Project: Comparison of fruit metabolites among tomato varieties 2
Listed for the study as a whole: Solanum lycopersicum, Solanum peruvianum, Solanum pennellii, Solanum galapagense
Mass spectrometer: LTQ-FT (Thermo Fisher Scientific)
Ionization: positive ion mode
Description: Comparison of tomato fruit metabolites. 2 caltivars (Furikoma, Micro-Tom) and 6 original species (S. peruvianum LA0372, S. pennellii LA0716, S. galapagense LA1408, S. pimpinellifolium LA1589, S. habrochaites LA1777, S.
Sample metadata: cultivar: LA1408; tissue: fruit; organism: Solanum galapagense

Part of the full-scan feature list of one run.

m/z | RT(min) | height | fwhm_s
1361.277 | 1.42 | 1.3e4 | 17
579.271 | 1.42 | 8.6e3 | 11
1115.016 | 1.42 | 4.9e3 | 18
378.036 | 1.44 | 6.3e4 | 34
812.925 | 1.44 | 9.0e3 | 18
1080.896 | 1.47 | 1.0e4 | 20
612.293 | 1.47 | 9.6e3 | 18
609.292 | 1.50 | 5.9e4 | 53
810.937 | 1.50 | 3.1e4 | 29
811.437 | 1.50 | 1.4e4 | 31
309.988 | 1.50 | 4.6e3 | 12
307.990 | 1.55 | 5.2e3 | 37
810.379 | 1.65 | 3.8e4 | 19
1361.262 | 1.65 | 1.1e4 | 9
1125.693 | 1.65 | 9.3e3 | 34
553.587 | 1.65 | 8.2e3 | 35
1140.653 | 1.65 | 8.0e3 | 14
611.277 | 1.65 | 7.9e3 | 22
415.701 | 1.67 | 6.9e3 | 14
312.000 | 1.70 | 4.7e3 | 11
610.315 | 1.75 | 4.0e3 | 11
610.324 | 1.75 | 3.8e3 | 20
308.009 | 1.80 | 4.1e3 | 15
821.915 | 1.83 | 5.3e3 | 11
378.036 | 1.86 | 5.9e4 | 40
267.951 | 1.86 | 5.4e4 | 12
311.002 | 1.88 | 5.7e4 | 19
313.992 | 1.88 | 1.4e4 | 15
1361.767 | 1.88 | 8.4e3 | 31
265.951 | 1.88 | 6.1e3 | 8
821.412 | 1.93 | 1.0e4 | 46
835.417 | 1.93 | 7.2e3 | 19
812.921 | 1.93 | 7.1e3 | 12
1115.569 | 1.96 | 1.1e4 | 22
311.002 | 2.01 | 4.9e4 | 22
236.184 | 2.01 | 2.9e4 | 8
313.992 | 2.04 | 1.3e4 | 23
1217.508 | 2.04 | 4.2e3 | 23
1124.639 | 2.04 | 3.4e3 | 11
821.914 | 2.06 | 8.2e3 | 20
610.313 | 2.06 | 4.5e3 | 17
611.278 | 2.11 | 1.1e4 | 14
612.292 | 2.11 | 8.1e3 | 28
1219.574 | 2.11 | 7.6e3 | 23
810.379 | 2.14 | 5.2e4 | 16
1102.664 | 2.14 | 7.9e3 | 47
1361.265 | 2.17 | 1.2e4 | 16
1114.555 | 2.17 | 1.1e4 | 25
811.454 | 2.17 | 7.9e3 | 22
553.932 | 2.19 | 1.3e4 | 12
310.001 | 2.22 | 2.5e4 | 5
1101.692 | 2.24 | 5.2e4 | 8
810.847 | 2.24 | 5.4e3 | 22
267.952 | 2.32 | 5.1e4 | 12
380.035 | 2.32 | 1.4e4 | 16
570.834 | 2.32 | 9.1e3 | 13
265.954 | 2.35 | 5.3e4 | 19
379.039 | 2.37 | 8.3e3 | 30
311.004 | 2.40 | 5.8e4 | 8
553.267 | 2.40 | 4.7e4 | 19
236.185 | 2.40 | 3.6e4 | 27
1102.723 | 2.40 | 3.5e4 | 17
415.199 | 2.40 | 2.0e4 | 24
1118.747 | 2.40 | 8.9e3 | 17
610.314 | 2.40 | 4.1e3 | 11
377.043 | 2.43 | 7.5e3 | 14
312.999 | 2.46 | 1.7e4 | 68
376.034 | 2.46 | 9.7e3 | 27
541.284 | 2.46 | 6.4e3 | 13
830.397 | 2.48 | 1.2e4 | 50
1103.723 | 2.48 | 8.4e3 | 16
553.588 | 2.48 | 5.7e3 | 70
818.396 | 2.51 | 5.2e3 | 20
610.346 | 2.51 | 4.2e3 | 11
307.918 | 2.51 | 2.9e3 | 11
540.604 | 2.54 | 4.2e3 | 15
265.954 | 2.57 | 7.6e4 | 13
267.951 | 2.57 | 6.1e4 | 23
236.184 | 2.57 | 3.7e4 | 39
415.450 | 2.57 | 1.8e4 | 10
1361.265 | 2.57 | 1.4e4 | 12
313.993 | 2.57 | 1.4e4 | 28
379.039 | 2.57 | 1.0e4 | 10
1217.507 | 2.57 | 6.1e3 | 36
540.948 | 2.59 | 2.1e4 | 8
811.438 | 2.59 | 1.4e4 | 13
1115.566 | 2.59 | 1.1e4 | 39
611.278 | 2.59 | 9.5e3 | 29
1080.565 | 2.59 | 7.5e3 | 15
1102.661 | 2.59 | 6.8e3 | 13
308.004 | 2.65 | 2.3e4 | 10
378.031 | 2.65 | 7.8e3 | 21
1361.288 | 2.70 | 9.8e3 | 10
811.883 | 2.70 | 4.9e3 | 8
821.411 | 2.73 | 8.8e3 | 67
1219.577 | 2.76 | 7.4e3 | 23
571.330 | 2.76 | 5.7e3 | 11
1115.016 | 2.78 | 4.7e3 | 8
609.291 | 2.81 | 6.1e4 | 36
309.005 | 2.81 | 5.3e4 | 16
